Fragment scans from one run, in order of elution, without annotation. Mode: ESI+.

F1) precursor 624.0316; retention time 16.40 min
289.9415/0.01 331.9527/0.02
333.9467/0.01 351.9593/0.01
393.9694/0.03 413.9759/0.02
415.9712/0.02 455.9860/0.02
475.9923/0.03 477.9883/0.04
540.0048/0.11 541.0044/0.02
558.0146/0.04 622.0290/1.00
624.0317/0.02

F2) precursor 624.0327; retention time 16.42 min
289.9431/0.01 331.9524/0.02
351.9594/0.01 393.9694/0.03
413.9751/0.02 415.9709/0.02
455.9864/0.02 457.9823/0.01
475.9920/0.03 477.9875/0.06
540.0045/0.12 541.0068/0.02
558.0146/0.04 622.0291/1.00
624.0319/0.02

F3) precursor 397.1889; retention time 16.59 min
97.9723/0.24 102.9549/0.14
113.9625/0.18 114.9621/0.14
115.9599/1.00 127.9914/0.16
141.9579/0.20 188.0045/0.13
206.9664/0.14 208.9443/0.15
238.0652/0.13 238.8129/0.15
247.9326/0.25 252.9335/0.13
262.3205/0.16 289.9422/0.17
295.1986/0.24 295.9749/0.21
303.8372/0.13 311.1852/0.14
321.2056/0.15 338.2922/0.17

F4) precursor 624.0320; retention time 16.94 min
289.9422/0.01 331.9531/0.02
351.9577/0.02 393.9702/0.03
413.9757/0.02 415.9719/0.02
455.9860/0.03 457.9816/0.01
475.9924/0.03 477.9875/0.05
540.0054/0.13 541.0104/0.01
558.0153/0.04 622.0289/1.00
624.0322/0.03

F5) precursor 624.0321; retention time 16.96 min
269.9366/0.01 289.9421/0.02
331.9515/0.02 351.9583/0.02
393.9692/0.03 413.9766/0.02
415.9713/0.02 455.9856/0.03
457.9814/0.01 475.9921/0.03
477.9872/0.06 540.0048/0.12
541.0062/0.01 558.0154/0.05
622.0287/1.00 624.0322/0.02

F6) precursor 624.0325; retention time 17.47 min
289.9423/0.02 331.9525/0.02
351.9583/0.01 393.9707/0.03
413.9753/0.02 415.9714/0.02
455.9880/0.03 475.9929/0.04
477.9887/0.05 540.0044/0.12
541.0042/0.02 558.0142/0.05
622.0288/1.00 624.0321/0.03

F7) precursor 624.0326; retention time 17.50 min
269.9368/0.01 289.9419/0.01
331.9529/0.02 351.9581/0.02
393.9693/0.05 413.9748/0.03
415.9717/0.02 455.9854/0.03
457.9807/0.01 475.9911/0.04
477.9880/0.05 540.0047/0.14
541.0084/0.02 558.0145/0.05
622.0284/1.00 624.0322/0.02

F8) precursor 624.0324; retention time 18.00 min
289.9429/0.01 331.9542/0.02
349.9631/0.01 351.9599/0.02
353.9525/0.01 393.9702/0.03
395.9647/0.01 413.9753/0.02
415.9720/0.02 455.9861/0.03
457.9827/0.02 475.9939/0.03
477.9901/0.05 540.0053/0.11
541.0088/0.02 558.0172/0.05
622.0294/1.00 624.0332/0.03

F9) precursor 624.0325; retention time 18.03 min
269.9358/0.01 291.9377/0.01
331.9512/0.02 351.9581/0.01
353.9541/0.01 393.9704/0.03
413.9748/0.03 415.9717/0.02
455.9869/0.03 457.9820/0.01
475.9916/0.04 477.9874/0.05
540.0039/0.15 541.0104/0.02
558.0162/0.04 622.0286/1.00
624.0341/0.03

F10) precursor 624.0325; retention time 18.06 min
269.9359/0.01 289.9401/0.01
331.9533/0.03 351.9590/0.01
353.9521/0.02 373.9656/0.01
393.9701/0.04 413.9769/0.02
415.9732/0.02 455.9867/0.03
475.9920/0.04 477.9872/0.06
540.0054/0.15 541.0082/0.02
558.0155/0.05 622.0287/1.00
624.0317/0.03

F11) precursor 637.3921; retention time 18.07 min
125.0686/0.08 159.0884/0.08
201.1203/0.08 259.0822/0.09
297.6737/0.08 324.9825/0.09
334.8680/0.08 344.1306/0.09
375.8720/0.08 378.1762/0.12
383.0587/0.08 421.8239/0.09
444.3172/0.10 447.3139/0.08
453.3503/0.08 460.7873/0.08
468.1953/0.15 469.2064/1.00
470.2138/0.13 470.2688/0.08
471.2096/0.15 471.2533/0.10

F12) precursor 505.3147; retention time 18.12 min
45.9058/0.08 136.0733/0.08
151.1078/0.10 153.0148/0.08
236.9520/0.09 253.8963/0.09
258.8866/0.08 260.0493/0.08
297.0841/0.08 308.0234/0.08
312.1609/0.08 315.1674/0.11
336.1251/0.08 337.1284/1.00
338.1346/0.15 368.1695/0.08
377.7627/0.09 384.7256/0.07
399.7875/0.07 411.7274/0.08
503.1467/0.08 503.3524/0.14

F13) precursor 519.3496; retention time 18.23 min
102.0715/0.03 103.0741/0.03
131.0745/0.03 199.0815/0.03
214.0176/0.03 240.8479/0.03
261.1358/0.03 263.1036/0.03
285.8484/0.03 303.1380/0.03
338.1755/0.03 367.8989/0.03
371.2043/0.03 381.1432/0.04
391.1348/0.03 419.2206/0.03
439.1161/0.03 454.2821/0.03
469.2878/0.03 517.2938/0.03
517.3271/0.03 519.3503/1.00

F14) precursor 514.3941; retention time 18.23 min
100.0771/0.07 105.8533/0.07
122.0592/0.08 135.0781/0.07
169.0555/0.09 193.0504/0.07
204.9903/0.09 219.9940/0.10
222.9166/0.07 239.1020/0.07
271.1672/0.07 284.0097/0.08
304.8466/0.08 333.1498/0.07
333.2006/0.08 341.1649/0.07
410.6917/0.08 471.2664/0.07
511.3222/1.00 511.8109/0.07
512.3234/0.42 512.8457/0.07

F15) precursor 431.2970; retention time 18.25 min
102.0695/0.06 118.0863/0.06
133.9315/0.05 159.0107/0.06
168.8488/0.05 173.9730/0.06
178.9989/0.07 181.0625/0.05
195.0690/0.06 197.0256/0.05
258.9767/0.06 262.9810/0.06
289.1717/0.05 302.0142/0.05
307.0826/0.05 352.8470/0.06
378.1492/0.05 378.2188/0.06
407.2706/0.06 429.2577/0.08
429.2843/0.05 431.2979/1.00

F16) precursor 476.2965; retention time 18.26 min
115.0794/0.48 142.9355/0.43
149.1327/0.43 189.0663/0.54
191.0174/0.51 191.9774/0.44
195.0940/0.47 195.1384/0.46
205.0152/0.56 273.8579/0.45
293.1025/0.62 332.8232/0.60
332.9901/0.44 341.1230/0.53
350.1117/0.58 363.2961/0.47
379.7861/0.45 411.2195/0.47
460.2158/0.48 473.3023/0.76
473.7854/0.57 476.2923/1.00

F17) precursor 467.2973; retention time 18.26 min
105.0716/0.10 116.9614/0.11
133.0981/0.09 141.9611/0.10
142.9925/0.10 158.9648/0.17
162.9881/0.09 176.9668/0.09
178.1164/0.09 189.8653/0.09
231.1166/0.09 232.0786/0.09
264.0847/0.09 284.9786/0.13
287.1740/0.09 296.9403/0.11
297.9448/0.10 336.8425/0.09
376.1569/0.09 403.8360/0.10
433.7963/0.09 467.2968/1.00

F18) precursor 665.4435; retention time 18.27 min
133.0848/0.01 136.9769/0.01
162.1315/0.01 205.0194/0.01
253.0451/0.01 273.2423/0.01
310.7227/0.01 360.9093/0.01
385.0377/0.01 404.1157/0.01
490.3477/0.01 494.2201/0.01
540.0103/0.01 555.7672/0.01
558.0078/0.01 601.1286/0.01
607.3941/0.01 620.0535/0.01
622.0273/0.12 623.0297/0.02
663.3562/0.01 665.4441/1.00

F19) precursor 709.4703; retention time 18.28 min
177.9996/0.01 245.1145/0.01
262.0471/0.01 307.9538/0.01
319.0861/0.01 334.8899/0.01
345.2119/0.01 346.7891/0.01
368.9061/0.01 432.2988/0.01
433.1258/0.01 464.7385/0.01
512.5989/0.01 514.9418/0.01
535.2852/0.01 559.2826/0.01
579.2919/0.01 615.4785/0.01
632.3948/0.01 699.3694/0.01
707.3944/0.02 709.4689/1.00

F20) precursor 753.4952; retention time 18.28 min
108.9682/0.06 121.0992/0.06
149.1327/0.05 185.1104/0.04
240.1481/0.05 252.8936/0.06
327.6973/0.06 448.0329/0.05
449.0941/0.05 485.1105/0.06
514.7885/0.05 522.6523/0.05
528.7413/0.05 539.8929/0.06
540.6793/0.05 563.8660/0.04
607.4370/0.04 614.4138/0.04
621.4181/0.08 623.3608/0.07
751.4064/0.06 753.4938/1.00

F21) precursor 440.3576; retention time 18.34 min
97.9667/0.15 109.0595/0.23
133.0872/0.38 146.0970/0.19
156.0791/0.18 160.9769/0.17
166.0887/0.15 177.1151/0.27
182.0750/0.16 185.0293/0.15
239.1788/0.15 249.1300/0.15
271.1443/0.18 296.1439/0.16
328.8174/0.15 333.1752/0.15
352.6866/0.19 395.1946/0.19
395.4001/0.16 437.2869/0.85
438.2903/1.00 438.3745/0.18

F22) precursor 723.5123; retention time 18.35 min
134.0964/0.01 135.1016/0.01
177.1183/0.02 289.2906/0.01
295.2104/0.01 301.2314/0.01
317.1373/0.01 330.9706/0.01
338.2057/0.01 348.8612/0.01
428.8171/0.01 457.1718/0.01
546.0040/0.01 558.2791/0.01
581.9479/0.01 588.4396/0.01
636.4740/0.01 701.1893/0.01
719.9415/0.01 721.4399/0.01
721.5590/0.01 723.5116/1.00

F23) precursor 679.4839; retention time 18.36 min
417.2834/0.01 495.5430/0.01
512.3570/0.01 677.8057/0.01
679.4846/1.00

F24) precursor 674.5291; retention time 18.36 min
131.0708/0.19 131.0918/0.10
133.0916/1.00 134.0945/0.14
155.1851/0.22 161.1223/0.11
177.1186/0.84 199.2130/0.28
200.2160/0.13 221.1430/0.13
243.2396/0.19 244.2499/0.10
265.1707/0.13 287.2651/0.31
309.2010/0.13 357.1524/0.11
503.3215/0.12 657.4972/0.21
658.5051/0.12 671.4578/0.14
672.4583/0.14 674.5312/0.31

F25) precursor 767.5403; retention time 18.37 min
107.0982/0.06 137.0308/0.07
196.9967/0.06 197.1501/0.06
207.0315/0.07 221.1417/0.05
268.1122/0.06 314.2376/0.05
322.2804/0.05 353.1665/0.05
370.3989/0.05 373.9654/0.06
395.1696/0.06 455.9740/0.05
565.2142/0.05 586.8350/0.05
612.4033/0.05 635.4465/0.08
680.4886/0.05 763.4687/0.05
765.4551/0.07 767.5377/1.00

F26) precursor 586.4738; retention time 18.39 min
126.0757/0.09 133.0914/1.00
155.1865/0.31 158.9590/0.09
174.9168/0.09 175.1016/0.15
177.1189/0.57 178.1248/0.13
243.2425/0.21 287.2725/0.13
288.2734/0.11 288.9527/0.09
327.2113/0.14 371.2372/0.10
402.1830/0.09 417.6856/0.09
558.0347/0.10 569.4419/0.35
570.4469/0.09 583.4036/0.42
584.4062/0.36 586.4718/0.11

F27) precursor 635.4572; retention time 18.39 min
135.9695/0.01 144.9609/0.02
148.0865/0.01 149.1370/0.02
158.9740/0.02 175.9779/0.01
194.0116/0.02 212.0150/0.01
298.9553/0.02 312.1797/0.01
339.0477/0.01 355.2017/0.01
365.2180/0.02 402.9408/0.01
442.9062/0.01 469.2256/0.03
513.8340/0.01 563.8021/0.01
580.3714/0.01 633.3665/0.03
633.5537/0.01 635.4556/1.00

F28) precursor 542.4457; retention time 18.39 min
133.0913/1.00 155.1821/0.27
158.1130/0.09 175.1044/0.15
177.1179/0.94 221.1455/0.23
243.2410/0.33 283.1821/0.10
287.2653/0.13 289.2805/0.09
309.1994/0.15 327.2093/0.10
371.2422/0.26 372.2593/0.14
407.9601/0.10 469.9255/0.10
525.4136/0.17 526.4174/0.11
539.3284/0.11 539.3748/0.34
540.3746/0.31 542.4465/0.16

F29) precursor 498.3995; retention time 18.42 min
107.0840/0.11 110.1020/0.11
133.0866/0.46 134.0939/0.12
135.0921/0.13 177.1123/0.35
200.8471/0.11 218.0408/0.11
225.0229/0.12 228.9702/0.11
232.9122/0.11 243.2355/0.11
283.1721/0.18 293.9543/0.12
322.1330/0.11 357.1493/0.11
390.0743/0.13 450.1440/0.12
455.2997/0.16 481.3684/0.18
495.3299/1.00 496.3332/0.58

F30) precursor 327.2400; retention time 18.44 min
116.9429/0.09 117.9359/0.08
135.1087/0.08 145.0229/0.07
152.0283/0.08 153.1259/0.08
161.0225/0.07 165.1116/0.07
167.1382/0.07 181.0383/0.08
183.0632/0.08 185.0048/0.07
194.8549/0.07 206.9060/0.08
209.1738/0.07 215.8804/0.16
218.1192/0.13 238.8778/0.07
262.0456/0.08 272.9753/0.08
325.2272/0.08 327.2389/1.00

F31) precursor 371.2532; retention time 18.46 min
125.9250/0.04 147.0555/0.04
160.1183/0.04 173.1271/0.05
190.9839/0.04 192.1090/0.05
193.1519/0.04 195.0433/0.04
213.1476/0.05 230.1517/0.05
233.8788/0.05 240.1120/0.04
241.1048/0.05 248.9046/0.04
263.0650/0.05 293.0475/0.05
301.1019/0.04 324.3119/0.07
325.2071/0.06 333.9136/0.04
358.1098/0.04 371.2531/1.00

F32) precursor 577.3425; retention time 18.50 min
79.9632/0.01 149.0140/0.03
149.0391/0.01 194.1925/0.01
205.0724/0.02 245.0676/0.02
278.0586/0.01 278.9543/0.01
279.1354/0.02 297.2260/0.01
300.1136/0.01 301.1230/1.00
302.1272/0.17 303.1349/0.01
330.2271/0.01 381.1305/0.01
409.1615/0.07 410.1712/0.01
439.3156/0.01 480.9760/0.01
575.3408/0.03 577.3481/0.17

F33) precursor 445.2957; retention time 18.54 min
105.0417/0.07 141.0908/0.07
158.9636/0.08 168.0341/0.08
177.9895/0.08 184.1061/0.07
186.9626/0.07 188.0432/0.07
216.8947/0.08 231.8729/0.07
248.0487/0.07 277.0698/0.14
277.1052/1.00 278.1112/0.11
314.0952/0.07 323.1678/0.07
358.7895/0.07 405.2423/0.07
427.2742/0.07 443.2549/0.12
443.2850/0.14 443.3323/0.24

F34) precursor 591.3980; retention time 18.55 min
149.1284/0.06 234.0360/0.06
248.2021/0.06 252.0816/0.07
265.9388/0.06 321.2458/0.07
322.2394/0.09 346.1537/0.06
399.2503/0.06 409.1816/0.17
410.1993/0.06 418.0711/0.06
423.1657/0.06 425.1715/0.22
425.2346/0.06 432.1819/0.06
480.4661/0.06 533.1548/0.06
577.2914/0.07 589.3787/0.15
589.8820/0.06 591.3964/1.00

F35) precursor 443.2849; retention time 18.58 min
100.9873/0.08 117.0786/0.08
138.9766/0.07 158.9848/0.08
177.0892/0.09 181.0632/0.08
186.9245/0.08 192.0882/0.07
196.0145/0.07 199.0541/0.09
215.0353/0.08 242.0493/0.07
251.0693/0.07 273.1768/0.09
274.9275/0.08 274.9506/0.09
277.1028/0.42 313.2847/0.08
349.2848/0.09 393.2858/0.08
397.8163/0.08 443.2838/1.00

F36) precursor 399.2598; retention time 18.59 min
107.0751/0.07 115.9609/0.32
117.9558/0.14 133.9681/0.09
148.0047/0.06 169.0073/0.06
172.9842/0.10 176.9795/0.15
178.9883/0.06 182.0570/0.08
190.9951/0.09 231.0141/0.06
233.0803/0.09 235.2022/0.06
247.1041/0.06 255.0918/0.06
282.1030/0.06 299.0809/0.06
302.7947/0.07 311.2844/0.06
312.9401/0.08 399.2611/1.00

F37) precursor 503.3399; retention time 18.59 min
106.0716/0.05 114.9593/0.05
116.9649/0.05 147.0028/0.05
174.9795/0.05 184.8867/0.05
189.0151/0.05 196.8895/0.07
199.0459/0.06 245.2702/0.05
310.7604/0.05 321.1245/0.15
334.3215/0.05 335.1507/0.05
337.1180/0.12 346.9581/0.07
349.1216/0.05 361.2024/0.05
443.3262/0.05 478.1535/0.06
501.3282/0.14 503.3415/1.00

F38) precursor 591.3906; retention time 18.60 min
115.9546/0.05 133.0838/0.06
138.0503/0.07 141.9687/0.05
159.0292/0.05 268.2744/0.05
287.0860/0.06 291.0231/0.05
292.2350/0.06 311.2670/0.06
327.3257/0.05 335.1725/0.05
373.3240/0.06 397.2737/0.06
409.1801/0.07 425.1694/0.17
428.1691/0.05 446.1558/0.05
453.0889/0.05 589.3375/0.05
589.3811/0.07 591.3929/1.00

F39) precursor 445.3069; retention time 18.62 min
107.0869/0.06 132.1060/0.07
135.0766/0.07 147.9464/0.06
149.0291/0.07 151.0427/0.07
153.1312/0.07 201.1266/0.06
205.1154/0.07 221.9180/0.07
242.1890/0.07 242.8422/0.06
277.1031/0.15 278.1048/0.09
295.0390/0.07 301.1479/0.06
326.7300/0.07 331.3960/0.07
337.9195/0.06 407.1137/0.08
443.3297/0.43 445.3060/1.00

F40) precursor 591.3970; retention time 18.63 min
133.0834/0.07 135.9281/0.06
155.0658/0.06 184.8894/0.06
198.0348/0.07 226.9626/0.07
277.9921/0.08 280.1206/0.07
282.1275/0.09 283.9027/0.06
284.1452/0.07 311.1188/0.07
353.2391/0.08 358.7937/0.07
421.2520/0.07 425.1763/0.26
454.1965/0.06 482.9666/0.06
498.3595/0.06 589.3065/0.09
589.4066/0.12 591.4004/1.00

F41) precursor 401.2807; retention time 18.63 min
49.0607/0.10 82.1142/0.10
102.9559/0.09 107.0848/0.10
115.9612/0.15 117.9569/0.20
119.9582/0.10 131.9758/0.16
140.9919/0.11 176.0617/0.10
199.0318/0.11 201.0645/0.10
201.2111/0.10 219.0344/0.11
233.0827/0.21 264.9644/0.10
311.2896/0.14 313.9371/0.12
331.9607/0.09 338.9727/0.10
399.2997/0.50 401.2804/1.00

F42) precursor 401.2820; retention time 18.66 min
115.9616/0.15 116.9693/0.08
117.9625/0.08 128.9951/0.08
142.0116/0.10 166.9957/0.08
233.0791/0.13 247.0494/0.09
254.9189/0.08 269.8707/0.08
296.9316/0.08 296.9761/0.08
298.1213/0.08 329.8072/0.10
329.9805/0.09 331.1587/0.08
337.9857/0.09 339.1814/0.10
358.9987/0.09 399.2701/0.19
399.3031/0.24 401.2812/1.00

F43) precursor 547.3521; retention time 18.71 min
93.0707/0.05 149.1276/0.05
151.0150/0.05 163.1351/0.05
211.0139/0.05 231.1054/0.05
231.2051/0.06 234.1827/0.04
243.1088/0.05 253.0265/0.04
272.8029/0.04 284.9245/0.05
315.3675/0.05 336.1699/0.04
357.2721/0.05 371.2092/0.07
381.1337/0.14 481.7350/0.04
493.9803/0.05 544.2401/0.06
545.3675/0.06 547.3535/1.00

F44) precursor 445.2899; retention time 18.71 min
118.0827/0.06 133.0921/0.06
141.1566/0.07 149.1303/0.05
158.0919/0.06 159.9820/0.07
172.0768/0.05 179.0587/0.06
186.9939/0.06 250.8904/0.06
251.0038/0.06 277.0918/0.12
278.0977/0.06 317.1314/0.06
375.3107/0.07 379.0282/0.07
409.2430/0.05 427.0780/0.06
443.2322/0.10 443.2744/0.22
443.3057/0.11 445.2917/1.00

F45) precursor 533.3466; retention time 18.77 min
126.9770/0.06 149.1292/0.12
166.9967/0.06 198.2154/0.06
240.8959/0.07 252.1273/0.06
254.9203/0.06 267.7912/0.07
272.9488/0.06 303.2185/0.06
312.1575/0.07 315.1259/0.06
337.1531/0.08 343.2303/0.07
365.1484/0.19 366.1531/0.07
380.4486/0.07 430.2791/0.07
441.2083/0.06 442.2611/0.08
531.3274/0.11 533.3469/1.00

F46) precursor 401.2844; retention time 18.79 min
133.0661/0.22 141.0921/0.07
148.8701/0.08 160.1074/0.08
171.1379/0.12 184.0835/0.08
188.1184/0.07 189.1340/0.08
207.0345/0.08 247.9319/0.07
272.7166/0.07 273.1431/0.08
296.2854/0.07 313.1088/0.09
314.3552/0.07 328.9567/0.07
346.9931/0.07 362.9953/0.09
399.1903/0.08 399.2719/0.19
399.3132/0.08 401.2858/1.00

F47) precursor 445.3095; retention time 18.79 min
53.9384/0.06 105.0752/0.05
123.1195/0.05 149.0237/0.05
185.1638/0.05 189.1258/0.07
215.0769/0.06 247.0063/0.05
249.2137/0.05 259.0461/0.05
274.1596/0.07 277.1074/0.16
277.1606/0.08 284.8031/0.05
331.2537/0.05 363.7041/0.05
375.1465/0.05 415.2589/0.06
429.2484/0.05 442.3277/0.05
443.2997/0.11 445.3094/1.00

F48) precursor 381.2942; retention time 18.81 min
62.9774/0.26 109.1028/0.25
111.0355/0.26 139.0027/0.31
161.1274/0.29 184.8902/0.33
187.2230/0.33 191.0079/0.36
239.9956/0.29 284.8271/0.25
294.9242/0.27 313.2025/0.26
315.2465/0.36 317.2367/0.29
321.3249/0.30 338.3560/0.26
340.3517/0.31 341.1810/0.29
345.3204/0.30 379.2887/0.50
379.3305/0.33 381.2961/1.00

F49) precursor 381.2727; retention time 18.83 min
121.0915/0.64 164.0989/0.48
165.9706/0.53 176.0710/0.63
179.0959/0.47 180.1109/0.63
189.1501/0.57 190.0697/0.53
191.0988/0.48 197.0411/0.47
198.1811/0.53 212.2253/0.61
214.2378/0.92 225.0056/0.53
233.0127/0.46 237.2034/0.53
267.2560/0.47 333.2267/0.53
338.2199/0.47 343.1987/0.47
379.2157/0.47 381.2693/1.00

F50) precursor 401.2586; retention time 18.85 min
117.9525/0.08 154.0224/0.10
162.9677/0.08 172.1212/0.13
185.1176/0.10 197.0718/0.08
208.0272/0.10 210.8694/0.11
239.2159/0.08 247.9172/0.11
283.2473/0.12 288.2314/0.09
309.9397/0.08 314.1004/0.10
314.9288/0.09 316.7622/0.08
317.1338/0.10 329.1931/0.09
340.3214/0.08 353.9346/0.08
399.2862/0.21 401.2599/1.00

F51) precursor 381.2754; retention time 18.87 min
100.0698/0.27 107.0823/0.19
111.0334/0.15 111.0554/0.20
111.0742/0.24 111.1182/0.14
114.9622/0.14 121.0969/0.15
128.0987/0.20 130.9946/0.16
148.0778/0.15 163.1367/0.14
164.9749/0.15 167.1341/0.19
168.8887/0.16 181.1517/0.14
205.1891/0.25 214.2424/1.00
215.2500/0.22 303.2855/0.17
338.3210/0.20 379.2239/0.20

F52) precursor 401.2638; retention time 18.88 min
105.0636/0.06 115.9590/0.07
116.0647/0.07 121.0926/0.07
132.9561/0.07 134.0539/0.06
134.0723/0.07 181.0473/0.06
197.0540/0.07 199.9497/0.07
233.0675/0.09 237.1045/0.06
238.9937/0.06 244.9270/0.06
284.2556/0.07 286.0580/0.06
311.2745/0.08 313.9200/0.07
343.1797/0.07 346.8940/0.06
399.2484/0.12 401.2643/1.00

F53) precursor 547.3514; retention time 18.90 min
107.0435/0.04 136.9441/0.04
148.9477/0.04 162.0319/0.04
209.8856/0.04 213.0072/0.04
225.9572/0.04 227.2048/0.05
232.9484/0.04 265.1832/0.04
299.9637/0.04 341.7677/0.04
381.1357/0.15 382.1342/0.04
387.0366/0.04 401.9715/0.04
411.1335/0.04 415.2831/0.04
462.6767/0.05 530.3969/0.04
545.3256/0.05 547.3503/1.00

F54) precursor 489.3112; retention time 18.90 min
184.9404/0.10 192.0252/0.08
203.1728/0.06 213.1233/0.08
216.9095/0.06 321.0501/0.06
321.0844/0.06 321.1138/0.23
321.2231/0.09 337.1150/0.08
357.3082/0.06 382.6848/0.06
387.2400/0.06 394.2299/0.06
406.8282/0.06 407.9275/0.07
420.7451/0.05 446.2402/0.07
450.3984/0.07 487.2825/0.08
487.3512/0.07 489.3107/1.00

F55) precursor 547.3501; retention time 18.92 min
88.9140/0.04 149.1220/0.03
166.0872/0.03 177.1078/0.03
184.9731/0.04 197.1431/0.03
201.0444/0.03 215.0802/0.03
236.0801/0.03 330.2317/0.03
331.1685/0.03 338.0179/0.04
350.9744/0.03 381.1319/0.08
382.1318/0.03 389.1933/0.03
407.2843/0.03 416.2913/0.03
493.9692/0.03 544.3680/0.03
545.4519/0.05 547.3474/1.00

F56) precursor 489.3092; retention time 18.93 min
133.0867/0.07 147.1045/0.06
149.0177/0.06 158.9518/0.08
177.9872/0.06 184.8848/0.06
187.0171/0.06 201.9897/0.07
227.0485/0.06 250.1997/0.06
290.0116/0.06 321.1182/0.46
327.2154/0.07 351.2389/0.09
373.2116/0.06 392.0573/0.07
419.2083/0.06 427.3341/0.06
429.2716/0.06 469.5202/0.08
487.2960/0.13 489.3117/1.00

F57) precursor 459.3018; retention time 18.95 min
107.9622/0.04 147.1093/0.04
149.1303/0.04 158.9528/0.04
184.8811/0.04 198.1770/0.04
214.1308/0.04 239.0948/0.03
264.8555/0.04 270.9393/0.04
277.8505/0.03 280.2778/0.04
292.0834/0.04 293.0860/0.09
321.2165/0.04 337.1631/0.03
339.1809/0.04 357.3635/0.03
373.1892/0.03 419.0576/0.04
444.1041/0.04 459.3025/1.00

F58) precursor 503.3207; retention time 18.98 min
107.0834/0.05 140.0609/0.04
149.0044/0.04 153.0839/0.04
156.9570/0.05 182.8852/0.04
184.8756/0.06 225.1160/0.04
253.8582/0.04 255.0441/0.04
267.2463/0.04 273.1142/0.05
291.2122/0.04 296.3191/0.04
304.0574/0.04 321.0717/0.04
337.1054/0.13 500.3722/0.04
501.2710/0.04 501.3058/0.06
501.3796/0.05 503.3233/1.00

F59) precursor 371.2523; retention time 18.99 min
113.0575/0.14 133.0604/0.11
147.1057/0.14 178.2112/0.09
178.9763/0.11 179.1066/0.12
184.8744/0.12 229.0097/0.12
237.1575/0.13 245.1364/0.10
256.2454/0.11 268.2522/0.11
279.1754/0.12 283.2525/0.10
312.2748/0.11 315.1414/0.10
324.3124/0.09 339.1821/0.10
341.2095/0.09 353.0489/0.10
369.2639/0.17 371.2538/1.00

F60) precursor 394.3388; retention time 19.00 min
116.9805/0.03 126.9686/0.03
129.1039/0.03 134.0960/0.14
135.0984/0.02 145.0141/0.03
164.9294/0.03 184.8849/0.03
241.2133/0.03 252.1711/0.03
257.0843/0.03 273.1619/0.03
289.1590/0.02 301.2278/0.02
305.1493/0.03 307.1283/0.03
310.3100/0.03 322.2443/0.03
323.2537/0.04 341.0992/0.03
349.2220/0.02 394.3365/1.00

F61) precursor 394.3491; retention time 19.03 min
108.0436/0.02 126.9844/0.02
129.0648/0.02 130.0105/0.02
134.0974/0.23 135.1016/0.03
141.0009/0.02 145.0262/0.02
160.9744/0.02 161.1019/0.02
165.0236/0.02 189.0052/0.02
201.0094/0.02 208.9952/0.02
211.1358/0.02 261.1010/0.02
281.1685/0.02 323.2622/0.06
330.9757/0.02 332.3767/0.02
348.2205/0.02 394.3498/1.00

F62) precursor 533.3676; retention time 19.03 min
126.0565/0.06 149.1379/0.05
181.0485/0.06 233.9012/0.06
238.9350/0.05 242.8501/0.06
260.1031/0.06 278.9696/0.06
281.3219/0.05 291.2366/0.06
341.0798/0.05 360.0747/0.07
365.1051/0.05 365.1596/0.15
388.8026/0.05 401.2632/0.06
453.4349/0.05 497.2075/0.05
530.3700/0.05 531.3541/0.09
531.4993/0.05 533.3690/1.00

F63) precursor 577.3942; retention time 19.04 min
93.0740/0.09 109.0646/0.08
127.1457/0.08 153.0556/0.09
159.1149/0.10 162.9109/0.08
184.8924/0.08 192.1279/0.09
260.8730/0.10 284.9006/0.09
327.2357/0.08 347.1456/0.08
368.9705/0.08 372.8601/0.09
381.2980/0.09 398.1634/0.08
478.0134/0.08 519.3524/0.08
573.2844/0.08 575.4016/0.10
575.4616/0.08 577.3959/1.00

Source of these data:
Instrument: maXis
Run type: blank
Method: organic extract, maXis
Dataset: Human dataset
